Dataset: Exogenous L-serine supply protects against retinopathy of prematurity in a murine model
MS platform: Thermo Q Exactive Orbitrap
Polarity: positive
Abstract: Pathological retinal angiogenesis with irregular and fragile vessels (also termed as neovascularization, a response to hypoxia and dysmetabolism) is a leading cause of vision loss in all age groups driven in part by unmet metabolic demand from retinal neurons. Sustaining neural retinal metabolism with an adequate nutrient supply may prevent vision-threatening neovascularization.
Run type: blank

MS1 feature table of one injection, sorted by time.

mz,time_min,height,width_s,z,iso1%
185.082,22.74,2.3e4,4,-,-
78.357,22.74,8.5e3,138,-,-
88.458,22.74,7.3e3,104,-,-
69.893,22.74,6.5e3,66,-,-
78.357,22.77,7.8e3,95,-,-
296.044,22.77,6.6e3,26,-,-
138.105,22.79,3.2e4,23,-,-
122.084,22.79,1.8e4,25,-,-
187.131,22.79,1.1e4,26,-,-
207.108,22.79,1.0e4,22,-,-
88.458,22.79,6.4e3,41,-,-
175.076,22.81,4.8e4,11,-,-
185.172,22.81,2.4e4,7,-,-
229.116,22.81,7.4e3,21,-,-
133.097,22.81,7.2e3,68,-,-
144.959,22.81,6.5e3,76,-,-
145.013,22.83,2.3e4,7,-,-
81.070,22.83,7.0e3,40,-,-
105.954,22.88,3.6e4,15,-,-
175.161,22.90,3.8e4,7,-,-
185.173,22.90,1.4e4,8,-,-
103.087,22.90,5.9e3,13,-,-
144.950,22.97,2.6e4,11,-,-
190.137,22.97,7.1e3,18,-,-
196.877,22.99,9.9e3,88,-,-
147.013,23.02,7.0e3,11,-,-
105.954,23.04,4.3e4,21,-,-
234.869,23.07,1.6e4,101,-,-
300.840,23.07,1.2e4,29,-,-
324.146,23.07,7.9e3,105,-,-
396.847,23.07,7.5e3,93,-,-
179.128,23.07,6.4e3,35,-,-
234.880,23.09,8.6e3,50,-,-
316.814,23.09,7.1e3,50,-,-
332.832,23.14,8.4e3,87,-,-
225.094,23.14,6.7e3,43,-,-
272.865,23.16,7.0e3,78,-,-
145.014,23.18,2.4e4,17,-,-
187.143,23.18,6.0e3,113,-,-
82.066,23.21,6.9e3,64,-,-
